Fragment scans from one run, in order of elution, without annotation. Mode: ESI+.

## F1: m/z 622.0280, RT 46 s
x=622.031 y=1000
x=211.132 y=136
x=175.114 y=103
x=209.115 y=100
x=585.984 y=97
x=506.998 y=89
x=237.148 y=85
x=251.926 y=79
x=523.871 y=78
x=316.948 y=72
x=310.887 y=70
x=395.978 y=69
x=527.827 y=65
x=247.932 y=62
x=505.962 y=59
x=356.955 y=52
x=175.077 y=50
x=414.981 y=50

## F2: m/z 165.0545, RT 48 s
x=165.054 y=1000
x=120.080 y=313
x=141.067 y=52
x=147.949 y=49
x=149.042 y=49
x=105.032 y=31

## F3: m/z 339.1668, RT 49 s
x=175.120 y=1000
x=339.168 y=642
x=130.098 y=134
x=157.108 y=127
x=294.136 y=100
x=305.188 y=99
x=116.068 y=96
x=177.104 y=95
x=337.107 y=94
x=176.147 y=89
x=207.108 y=85
x=267.169 y=78
x=320.286 y=76
x=261.151 y=67
x=175.202 y=28

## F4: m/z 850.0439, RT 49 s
x=807.999 y=1000
x=850.057 y=376
x=299.929 y=122
x=451.974 y=96
x=228.122 y=87
x=255.075 y=83
x=675.965 y=78
x=339.939 y=72
x=532.833 y=72
x=449.969 y=71
x=760.762 y=71
x=676.001 y=69
x=325.047 y=69
x=808.987 y=67
x=291.013 y=59
x=765.963 y=55
x=693.503 y=54
x=695.992 y=54

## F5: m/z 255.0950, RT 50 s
x=255.095 y=1000
x=239.152 y=120
x=212.884 y=73
x=219.213 y=66
x=195.089 y=65
x=237.224 y=65
x=212.009 y=57
x=220.220 y=54
x=107.069 y=54
x=195.070 y=47

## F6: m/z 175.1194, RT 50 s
x=175.121 y=1000
x=116.975 y=126
x=115.955 y=110
x=156.110 y=99
x=135.065 y=84
x=158.966 y=62
x=157.995 y=53

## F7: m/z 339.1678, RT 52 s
x=175.118 y=1000
x=158.096 y=149
x=130.097 y=117
x=176.122 y=65
x=175.087 y=62
x=197.130 y=55
x=165.049 y=34

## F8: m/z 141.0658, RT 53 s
x=141.066 y=1000
x=99.083 y=114

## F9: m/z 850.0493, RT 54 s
x=808.000 y=1000
x=850.046 y=751
x=809.005 y=265
x=675.972 y=195
x=349.000 y=141
x=543.953 y=124
x=451.935 y=92
x=655.975 y=89
x=319.935 y=82
x=809.107 y=79
x=515.957 y=78
x=523.947 y=77
x=457.935 y=73
x=810.006 y=65
x=236.954 y=61
x=255.089 y=58
x=228.117 y=57
x=768.115 y=57

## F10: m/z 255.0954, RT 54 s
x=255.095 y=1000
x=166.075 y=140
x=199.145 y=136
x=209.091 y=115
x=213.021 y=109
x=221.179 y=95
x=216.033 y=79

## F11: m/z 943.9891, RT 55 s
x=943.999 y=1000
x=255.092 y=347
x=175.109 y=141
x=749.115 y=139
x=853.892 y=139
x=406.337 y=111
x=767.833 y=69
x=941.316 y=44
x=872.872 y=39

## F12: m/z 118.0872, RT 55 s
x=118.087 y=1000
x=99.951 y=133

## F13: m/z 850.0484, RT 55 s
x=808.004 y=1000
x=850.046 y=289
x=255.093 y=96
x=676.009 y=83
x=543.965 y=80
x=552.026 y=65
x=563.972 y=57
x=621.998 y=55
x=206.140 y=54
x=808.998 y=51
x=814.053 y=51
x=245.970 y=49
x=319.935 y=48
x=539.697 y=47
x=614.717 y=47
x=229.924 y=47
x=246.924 y=43
x=564.944 y=43

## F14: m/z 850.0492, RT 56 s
x=808.002 y=1000
x=850.051 y=516
x=675.975 y=265
x=809.017 y=126
x=809.065 y=109
x=299.933 y=105
x=387.937 y=99
x=563.970 y=95
x=503.062 y=93
x=248.919 y=86
x=186.082 y=74
x=431.942 y=70
x=715.265 y=69
x=230.928 y=68
x=368.977 y=68
x=583.963 y=68
x=571.808 y=67
x=787.977 y=64

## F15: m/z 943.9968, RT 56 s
x=944.006 y=1000
x=319.151 y=147
x=412.879 y=141
x=423.735 y=134
x=712.959 y=130
x=769.366 y=112
x=651.843 y=108
x=358.825 y=94
x=502.789 y=53
x=229.127 y=39
x=930.046 y=39
x=941.796 y=37

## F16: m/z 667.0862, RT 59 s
x=622.023 y=1000
x=623.040 y=249
x=311.951 y=212
x=540.005 y=154
x=558.025 y=141
x=396.207 y=123
x=482.947 y=120
x=512.139 y=108
x=249.899 y=104
x=435.982 y=102
x=352.958 y=100
x=433.991 y=98
x=415.982 y=94
x=622.121 y=94
x=477.988 y=83
x=186.975 y=80
x=620.858 y=79
x=478.958 y=76

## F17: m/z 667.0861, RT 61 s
x=622.030 y=1000
x=393.971 y=188
x=540.026 y=149
x=374.029 y=99
x=461.033 y=95
x=267.104 y=94
x=334.952 y=92
x=558.028 y=88
x=626.370 y=86
x=557.998 y=85
x=623.028 y=73
x=559.038 y=69
x=371.024 y=65
x=331.951 y=61
x=392.044 y=61
x=639.086 y=61
x=312.929 y=56
x=624.029 y=56

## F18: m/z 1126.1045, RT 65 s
x=188.075 y=1000
x=205.095 y=869
x=922.020 y=398
x=205.127 y=281
x=528.947 y=237
x=208.093 y=223
x=175.117 y=209
x=226.101 y=209
x=206.056 y=201
x=790.000 y=192
x=199.101 y=145
x=189.074 y=142
x=739.699 y=128
x=937.555 y=123
x=506.158 y=100
x=962.999 y=84
x=922.084 y=47

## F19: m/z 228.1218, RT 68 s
x=228.124 y=1000
x=183.115 y=669
x=118.086 y=384
x=116.072 y=308
x=114.110 y=282
x=182.987 y=237
x=126.968 y=195
x=117.929 y=172
x=210.044 y=161
x=186.967 y=155
x=184.098 y=141

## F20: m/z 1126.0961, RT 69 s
x=205.096 y=1000
x=188.073 y=553
x=922.009 y=431
x=944.060 y=200
x=923.022 y=155
x=605.783 y=129
x=623.458 y=115
x=923.833 y=107
x=816.641 y=103
x=189.068 y=99
x=206.100 y=96
x=857.877 y=87
x=751.003 y=80
x=944.013 y=80
x=228.122 y=78
x=322.931 y=76
x=608.832 y=73
x=206.049 y=71

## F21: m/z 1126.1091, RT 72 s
x=205.096 y=1000
x=188.071 y=531
x=922.005 y=498
x=206.101 y=276
x=667.051 y=133
x=923.057 y=133
x=385.111 y=129
x=251.023 y=121
x=754.534 y=117
x=836.027 y=108
x=845.594 y=96
x=668.979 y=89
x=210.079 y=84
x=983.504 y=79
x=925.068 y=73
x=769.988 y=65
x=868.983 y=61
x=207.012 y=56

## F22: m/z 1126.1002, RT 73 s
x=205.099 y=1000
x=922.011 y=514
x=206.100 y=385
x=188.078 y=192
x=799.505 y=179
x=146.066 y=158
x=944.491 y=158
x=339.174 y=156
x=921.088 y=149
x=205.061 y=119
x=944.017 y=112
x=928.599 y=110
x=990.854 y=110
x=923.023 y=104
x=922.985 y=76
x=925.698 y=69
x=968.506 y=54

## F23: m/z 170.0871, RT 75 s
x=165.055 y=1000
x=166.057 y=199
x=158.100 y=124
x=116.069 y=83
x=165.083 y=74
x=138.065 y=71
x=165.128 y=42
x=165.161 y=28

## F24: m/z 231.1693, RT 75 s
x=139.078 y=1000
x=156.119 y=660
x=186.116 y=466

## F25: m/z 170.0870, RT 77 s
x=165.055 y=1000
x=158.097 y=167
x=135.046 y=139
x=166.037 y=90
x=166.053 y=46
x=152.944 y=23

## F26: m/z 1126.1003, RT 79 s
x=205.096 y=1000
x=188.072 y=744
x=183.065 y=198
x=249.120 y=198
x=208.102 y=180
x=700.760 y=143
x=769.770 y=137
x=921.900 y=137
x=339.171 y=131
x=175.122 y=129
x=866.891 y=129
x=825.467 y=125
x=922.004 y=125
x=274.816 y=123
x=719.014 y=117
x=228.093 y=115
x=888.599 y=115
x=922.976 y=112

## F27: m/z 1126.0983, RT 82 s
x=205.097 y=1000
x=188.071 y=484
x=922.007 y=283
x=189.076 y=157
x=208.094 y=142
x=379.134 y=90
x=153.052 y=88
x=791.004 y=82
x=283.155 y=69
x=206.099 y=66
x=178.863 y=64
x=175.118 y=62
x=506.556 y=62
x=339.181 y=60
x=663.925 y=60
x=190.069 y=57
x=205.068 y=53
x=715.801 y=47

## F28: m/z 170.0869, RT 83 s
x=165.054 y=1000
x=166.058 y=410
x=130.093 y=303
x=135.312 y=152

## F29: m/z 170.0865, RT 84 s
x=165.053 y=1000
x=166.054 y=147
x=158.095 y=127
x=135.042 y=121
x=116.072 y=120
x=92.946 y=95
x=130.095 y=94
x=109.070 y=78
x=122.976 y=21

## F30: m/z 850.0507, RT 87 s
x=807.997 y=1000
x=850.058 y=549
x=675.980 y=170
x=808.993 y=137
x=248.928 y=102
x=462.000 y=95
x=543.970 y=95
x=229.926 y=91
x=776.502 y=89
x=636.105 y=79
x=339.208 y=78
x=655.973 y=78
x=669.102 y=76
x=324.937 y=72
x=228.910 y=70
x=258.955 y=67
x=528.035 y=64
x=175.985 y=62

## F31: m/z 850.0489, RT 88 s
x=808.004 y=1000
x=850.059 y=453
x=675.989 y=94
x=320.911 y=79
x=808.993 y=73
x=808.281 y=72
x=396.837 y=68
x=359.024 y=64
x=299.925 y=58
x=651.808 y=56
x=718.625 y=53
x=557.003 y=52
x=667.024 y=51
x=531.086 y=48
x=761.567 y=48
x=497.070 y=44
x=677.007 y=42
x=572.860 y=42

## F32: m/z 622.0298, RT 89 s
x=622.028 y=1000
x=540.004 y=109
x=227.930 y=84
x=455.989 y=77
x=475.993 y=67
x=247.933 y=44
x=289.944 y=39
x=574.534 y=37
x=269.933 y=37
x=378.952 y=37
x=413.972 y=36
x=268.924 y=35
x=246.923 y=34
x=496.008 y=33
x=457.965 y=32
x=212.920 y=32
x=449.254 y=32
x=482.772 y=31

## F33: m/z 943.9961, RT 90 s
x=943.987 y=1000
x=520.880 y=109
x=675.117 y=107
x=339.159 y=104
x=591.835 y=86
x=554.081 y=81
x=892.607 y=81
x=915.870 y=81
x=499.765 y=74
x=636.971 y=66
x=578.669 y=64
x=434.842 y=62
x=855.765 y=58
x=749.035 y=56

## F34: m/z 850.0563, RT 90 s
x=808.001 y=1000
x=850.045 y=281
x=185.043 y=126
x=397.009 y=117
x=809.012 y=112
x=541.979 y=109
x=417.069 y=104
x=480.029 y=103
x=479.987 y=101
x=565.484 y=96
x=636.966 y=92
x=590.898 y=91
x=348.089 y=90
x=431.960 y=87
x=208.098 y=85
x=565.982 y=85
x=771.919 y=83
x=299.930 y=82

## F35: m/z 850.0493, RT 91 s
x=808.003 y=1000
x=850.040 y=293
x=808.999 y=112
x=675.987 y=112
x=735.768 y=99
x=810.022 y=99
x=454.928 y=76
x=543.954 y=71
x=583.972 y=66
x=357.962 y=65
x=694.533 y=61
x=347.981 y=58
x=655.985 y=55
x=775.143 y=55
x=513.971 y=53
x=809.045 y=51
x=563.966 y=49
x=808.126 y=48

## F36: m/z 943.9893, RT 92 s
x=943.982 y=1000
x=494.943 y=100
x=340.169 y=96
x=836.599 y=84
x=300.846 y=81
x=448.515 y=79
x=391.072 y=76
x=325.181 y=74
x=354.767 y=70
x=837.813 y=66
x=823.857 y=63
x=832.950 y=58
x=912.938 y=58
x=866.962 y=50
x=918.392 y=43
x=922.038 y=41
x=922.321 y=38
x=296.904 y=36

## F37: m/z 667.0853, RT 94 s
x=622.035 y=1000
x=351.968 y=165
x=540.000 y=152
x=623.031 y=125
x=246.922 y=108
x=334.938 y=105
x=164.920 y=96
x=208.090 y=96
x=354.941 y=95
x=505.851 y=93
x=336.113 y=86
x=542.083 y=86
x=289.954 y=83
x=396.961 y=79
x=539.891 y=76
x=269.928 y=73
x=455.994 y=72
x=540.999 y=70

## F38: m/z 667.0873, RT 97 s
x=622.026 y=1000
x=623.031 y=151
x=540.003 y=126
x=477.992 y=100
x=212.974 y=61
x=420.008 y=55
x=590.762 y=55
x=288.990 y=53
x=349.964 y=52
x=452.918 y=49
x=269.937 y=48
x=290.925 y=47
x=331.953 y=47
x=270.130 y=43
x=290.948 y=43
x=391.992 y=41
x=557.666 y=41
x=475.987 y=39

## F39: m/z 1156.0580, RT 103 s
x=235.058 y=1000
x=944.002 y=352
x=791.859 y=146
x=235.135 y=138
x=945.006 y=138
x=636.883 y=132
x=506.180 y=116
x=632.784 y=109
x=654.624 y=103
x=907.766 y=95
x=1017.918 y=95
x=1132.003 y=90
x=356.894 y=83
x=946.984 y=75
x=651.863 y=73
x=945.989 y=71
x=190.121 y=33

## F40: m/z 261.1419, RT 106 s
x=261.138 y=1000
x=132.104 y=433
x=86.097 y=275
x=197.952 y=151
x=121.031 y=145
x=227.099 y=124
x=227.177 y=109
x=255.043 y=101

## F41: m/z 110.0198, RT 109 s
x=98.514 y=1000
x=99.014 y=328
x=91.101 y=115

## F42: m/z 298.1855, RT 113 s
x=253.131 y=1000
x=121.083 y=781
x=254.127 y=689
x=261.932 y=626
x=252.214 y=580
x=283.170 y=534
x=129.088 y=477
x=89.058 y=431
x=163.148 y=420
x=220.863 y=379
x=257.243 y=356
x=261.001 y=316
x=163.109 y=98

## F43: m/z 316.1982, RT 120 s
x=263.147 y=1000
x=316.197 y=320
x=240.131 y=266
x=175.092 y=243
x=144.082 y=241
x=297.149 y=228
x=173.135 y=206
x=216.117 y=196
x=298.166 y=194
x=232.135 y=166
x=227.170 y=159
x=218.111 y=154
x=174.143 y=151
x=203.137 y=139
x=299.189 y=136
x=293.951 y=131

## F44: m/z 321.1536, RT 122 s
x=321.155 y=1000
x=303.144 y=465
x=319.125 y=154
x=288.215 y=137
x=120.008 y=135
x=304.143 y=132
x=230.175 y=128
x=205.093 y=111
x=285.914 y=110
x=303.301 y=103
x=144.085 y=89
x=268.886 y=66
x=278.987 y=44

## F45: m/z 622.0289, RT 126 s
x=622.030 y=1000
x=540.005 y=130
x=223.109 y=76
x=288.934 y=71
x=110.070 y=58
x=347.972 y=57
x=171.080 y=47
x=410.094 y=47
x=331.956 y=46
x=544.898 y=45
x=183.982 y=43
x=231.094 y=41
x=173.091 y=40
x=407.088 y=40
x=602.244 y=40
x=309.953 y=40
x=328.158 y=40
x=257.043 y=39

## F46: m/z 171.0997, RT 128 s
x=171.097 y=1000
x=125.095 y=119
x=132.000 y=90
x=110.067 y=86
x=148.996 y=34

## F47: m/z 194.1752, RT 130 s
x=194.175 y=1000
x=161.053 y=755
x=110.073 y=465
x=157.015 y=434
x=117.079 y=421
x=177.129 y=270

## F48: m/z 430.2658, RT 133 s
x=246.144 y=1000
x=185.127 y=596
x=430.261 y=479
x=86.095 y=404
x=236.057 y=234
x=243.078 y=229
x=177.115 y=224
x=120.067 y=220
x=424.244 y=209
x=303.135 y=193
x=86.121 y=186
x=428.230 y=181
x=133.062 y=177
x=175.124 y=175
x=246.176 y=170
x=187.070 y=168
x=185.104 y=159
x=302.129 y=159

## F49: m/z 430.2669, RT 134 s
x=246.146 y=1000
x=430.262 y=555
x=228.124 y=409
x=302.125 y=392
x=86.098 y=364
x=185.124 y=350
x=428.250 y=271
x=298.203 y=260
x=301.147 y=163
x=242.186 y=153
x=425.503 y=151
x=172.074 y=150
x=293.115 y=146
x=384.252 y=144
x=110.070 y=138
x=157.132 y=138
x=323.344 y=133
x=243.085 y=125

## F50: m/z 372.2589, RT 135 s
x=327.202 y=1000
x=372.260 y=994
x=354.217 y=480
x=133.089 y=184
x=328.205 y=127
x=283.174 y=101
x=160.096 y=96
x=326.214 y=89
x=355.219 y=85
x=336.195 y=83
x=329.204 y=74
x=255.102 y=70
x=151.096 y=62
x=222.140 y=61
x=248.982 y=59
x=249.158 y=56
x=355.163 y=56
x=276.167 y=54

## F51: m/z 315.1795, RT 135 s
x=170.098 y=1000
x=85.105 y=890
x=102.093 y=856
x=120.083 y=839
x=203.091 y=754
x=187.112 y=729
x=123.125 y=644
x=285.003 y=568
x=243.028 y=483
x=297.160 y=432
x=182.892 y=407
x=270.145 y=246
x=310.272 y=144

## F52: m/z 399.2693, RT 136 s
x=354.213 y=1000
x=336.205 y=374
x=326.217 y=281
x=248.158 y=242
x=204.125 y=194
x=384.221 y=182
x=265.124 y=172
x=292.177 y=163
x=283.172 y=158
x=144.060 y=145
x=190.054 y=141
x=270.143 y=125
x=320.172 y=116
x=104.055 y=111
x=352.152 y=111
x=365.189 y=101
x=349.286 y=91
x=355.223 y=89

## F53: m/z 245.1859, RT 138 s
x=245.190 y=1000
x=86.097 y=253
x=95.049 y=160
x=191.083 y=122

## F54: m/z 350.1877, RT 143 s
x=350.187 y=1000
x=184.959 y=403
x=270.922 y=338
x=211.151 y=334
x=297.038 y=287
x=182.043 y=263
x=200.170 y=259
x=274.128 y=232
x=213.124 y=229
x=335.057 y=208
x=168.082 y=191
x=201.113 y=188
x=323.189 y=177
x=331.222 y=157

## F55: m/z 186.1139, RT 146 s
x=186.115 y=1000
x=168.038 y=437
x=98.108 y=306
x=141.056 y=230
x=158.103 y=146

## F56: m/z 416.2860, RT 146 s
x=416.284 y=1000
x=371.229 y=600
x=177.115 y=101
x=372.231 y=68
x=103.041 y=53
x=178.113 y=45
x=133.091 y=44
x=398.230 y=37
x=221.153 y=36
x=102.053 y=36
x=399.249 y=34
x=237.094 y=34
x=265.166 y=34
x=325.171 y=33
x=328.151 y=32
x=226.100 y=31
x=132.098 y=30
x=328.209 y=30

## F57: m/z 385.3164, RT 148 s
x=371.228 y=1000
x=340.260 y=826
x=133.084 y=175
x=341.261 y=173
x=322.250 y=155
x=177.113 y=122
x=89.063 y=75
x=227.174 y=72
x=327.204 y=65
x=147.069 y=55
x=114.090 y=47
x=323.250 y=43
x=382.167 y=40
x=209.164 y=36
x=226.191 y=36
x=110.071 y=35
x=86.097 y=34
x=188.946 y=31

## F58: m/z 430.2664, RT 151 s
x=430.265 y=1000
x=385.201 y=302
x=412.248 y=82
x=115.084 y=75
x=218.138 y=73
x=136.075 y=71
x=349.192 y=70
x=397.174 y=70
x=103.040 y=63
x=148.057 y=59
x=387.217 y=59
x=189.122 y=57
x=173.078 y=55
x=319.068 y=54
x=147.063 y=53
x=131.075 y=52
x=174.110 y=51
x=198.898 y=51

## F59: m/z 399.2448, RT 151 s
x=385.208 y=1000
x=103.036 y=414
x=175.109 y=182
x=392.027 y=163
x=397.152 y=154
x=364.234 y=131
x=180.107 y=128
x=191.087 y=126
x=370.844 y=120
x=339.205 y=117
x=182.033 y=106
x=133.082 y=90
x=308.153 y=88
x=204.123 y=83
x=386.930 y=77
x=383.218 y=69
x=300.683 y=64
x=370.247 y=64

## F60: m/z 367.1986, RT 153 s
x=175.119 y=1000
x=367.196 y=412
x=158.090 y=53
x=188.074 y=49
x=176.124 y=46
x=177.053 y=43
x=205.133 y=38
x=162.034 y=32
x=323.106 y=31
x=168.984 y=30
x=178.074 y=29
x=342.209 y=28
x=301.689 y=28
x=315.189 y=22

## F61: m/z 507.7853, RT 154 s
x=147.079 y=1000
x=507.781 y=708
x=319.167 y=544
x=506.261 y=505
x=495.591 y=443
x=216.122 y=434
x=437.238 y=429
x=393.220 y=349
x=401.472 y=349
x=203.117 y=341
x=156.076 y=336
x=260.169 y=314
x=210.107 y=305
x=99.042 y=301
x=125.061 y=301
x=159.087 y=301
x=378.210 y=301
x=183.146 y=297

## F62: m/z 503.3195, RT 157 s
x=486.290 y=1000
x=248.149 y=257
x=487.293 y=233
x=204.123 y=150
x=380.222 y=129
x=458.289 y=107
x=262.164 y=102
x=292.176 y=100
x=468.285 y=89
x=488.294 y=80
x=456.284 y=77
x=336.203 y=73
x=160.098 y=71
x=337.201 y=62
x=249.138 y=58
x=218.137 y=49
x=308.204 y=47
x=333.172 y=47

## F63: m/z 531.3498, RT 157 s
x=486.290 y=1000
x=487.286 y=187
x=292.177 y=132
x=380.236 y=130
x=336.199 y=105
x=248.150 y=96
x=204.124 y=89
x=516.305 y=86
x=160.092 y=75
x=293.178 y=73
x=488.292 y=58
x=264.180 y=48
x=486.243 y=44
x=176.129 y=43
x=291.082 y=38
x=205.130 y=38
x=458.293 y=38
x=526.931 y=38

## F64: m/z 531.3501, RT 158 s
x=486.289 y=1000
x=292.177 y=292
x=336.200 y=200
x=204.122 y=167
x=248.150 y=154
x=487.294 y=150
x=380.228 y=104
x=516.305 y=90
x=293.182 y=81
x=488.305 y=78
x=160.096 y=72
x=482.010 y=50
x=220.153 y=44
x=458.298 y=44
x=424.253 y=38
x=172.098 y=35
x=337.207 y=34
x=278.158 y=32

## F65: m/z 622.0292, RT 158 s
x=622.028 y=1000
x=413.978 y=126
x=274.934 y=110
x=477.994 y=86
x=540.001 y=86
x=446.264 y=84
x=619.573 y=80
x=102.054 y=68
x=525.283 y=68
x=186.087 y=66
x=549.260 y=65
x=213.096 y=62
x=351.961 y=62
x=366.007 y=61
x=396.941 y=61
x=541.006 y=59
x=619.758 y=59
x=301.163 y=57

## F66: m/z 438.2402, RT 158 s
x=438.238 y=1000
x=436.196 y=273
x=436.682 y=266
x=397.229 y=257
x=414.197 y=245
x=352.203 y=232
x=98.023 y=213
x=372.933 y=195
x=225.991 y=172
x=189.100 y=170
x=129.102 y=165
x=86.095 y=160
x=136.080 y=144
x=228.126 y=140
x=435.199 y=131
x=280.059 y=126
x=344.018 y=122
x=362.152 y=110

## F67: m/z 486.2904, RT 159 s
x=486.293 y=1000
x=248.150 y=436
x=458.305 y=377
x=91.048 y=265
x=129.104 y=261
x=120.080 y=254
x=166.083 y=252
x=445.229 y=245
x=208.128 y=240
x=472.288 y=231
x=293.174 y=229
x=459.304 y=222
x=380.230 y=214
x=284.179 y=209
x=429.164 y=196
x=391.192 y=191
x=249.152 y=180
x=265.220 y=180

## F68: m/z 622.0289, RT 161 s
x=622.027 y=1000
x=269.935 y=107
x=540.026 y=80
x=477.985 y=52
x=430.188 y=51
x=619.647 y=49
x=540.998 y=47
x=197.134 y=46
x=141.070 y=44
x=393.990 y=42
x=336.947 y=41
x=211.905 y=41
x=349.207 y=41
x=229.921 y=40
x=265.146 y=40
x=413.983 y=40
x=553.639 y=40
x=91.053 y=39

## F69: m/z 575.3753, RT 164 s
x=530.317 y=1000
x=292.179 y=311
x=380.232 y=228
x=531.317 y=193
x=204.127 y=185
x=502.315 y=155
x=248.152 y=139
x=336.200 y=135
x=560.334 y=116
x=424.262 y=91
x=503.332 y=87
x=249.157 y=78
x=308.215 y=60
x=532.317 y=58
x=366.211 y=53
x=512.300 y=52
x=205.132 y=51
x=110.075 y=50

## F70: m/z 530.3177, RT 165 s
x=530.324 y=1000
x=292.177 y=771
x=248.158 y=523
x=336.201 y=290
x=498.756 y=287
x=204.125 y=262
x=335.192 y=256
x=293.180 y=253
x=386.470 y=248
x=345.187 y=231
x=528.310 y=228
x=527.736 y=217
x=173.131 y=212
x=144.065 y=206
x=329.189 y=206
x=527.286 y=206
x=167.093 y=203
x=464.226 y=198

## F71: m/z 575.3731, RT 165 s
x=530.318 y=1000
x=292.178 y=555
x=563.259 y=302
x=380.224 y=276
x=513.229 y=241
x=332.100 y=232
x=248.147 y=225
x=339.050 y=225
x=415.255 y=225
x=560.318 y=223
x=254.119 y=216
x=519.805 y=214
x=129.101 y=209
x=224.118 y=204
x=134.041 y=202
x=234.011 y=202
x=369.924 y=200
x=264.193 y=193

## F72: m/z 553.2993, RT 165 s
x=553.292 y=1000
x=212.108 y=558
x=519.004 y=500
x=186.173 y=485
x=349.160 y=473
x=550.503 y=419
x=551.714 y=381
x=269.117 y=366
x=196.063 y=362
x=533.055 y=342
x=123.078 y=327
x=256.079 y=323
x=551.528 y=315
x=365.192 y=308
x=291.223 y=296
x=219.141 y=277
x=353.172 y=269
x=551.037 y=269

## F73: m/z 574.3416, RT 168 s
x=574.342 y=1000
x=248.149 y=451
x=380.231 y=382
x=336.201 y=281
x=292.175 y=227
x=424.256 y=211
x=204.124 y=185
x=530.319 y=131
x=531.327 y=78
x=129.099 y=77
x=264.176 y=77
x=408.884 y=77
x=160.098 y=72
x=308.201 y=70
x=387.170 y=66
x=430.672 y=64
x=325.232 y=61
x=193.127 y=61

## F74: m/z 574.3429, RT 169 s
x=574.337 y=1000
x=336.197 y=702
x=292.172 y=506
x=380.227 y=328
x=204.126 y=292
x=424.254 y=282
x=546.346 y=194
x=248.147 y=181
x=571.247 y=171
x=264.179 y=167
x=337.207 y=157
x=571.497 y=157
x=523.041 y=155
x=547.349 y=155
x=308.203 y=146
x=147.115 y=134
x=364.231 y=124
x=160.098 y=109

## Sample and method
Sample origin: Homo sapiens
MS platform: maXis
Study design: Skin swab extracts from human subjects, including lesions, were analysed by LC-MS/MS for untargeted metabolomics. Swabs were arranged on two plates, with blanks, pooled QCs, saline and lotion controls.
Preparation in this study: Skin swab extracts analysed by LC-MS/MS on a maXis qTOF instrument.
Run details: material: skin swab extract
Data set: skin swabs
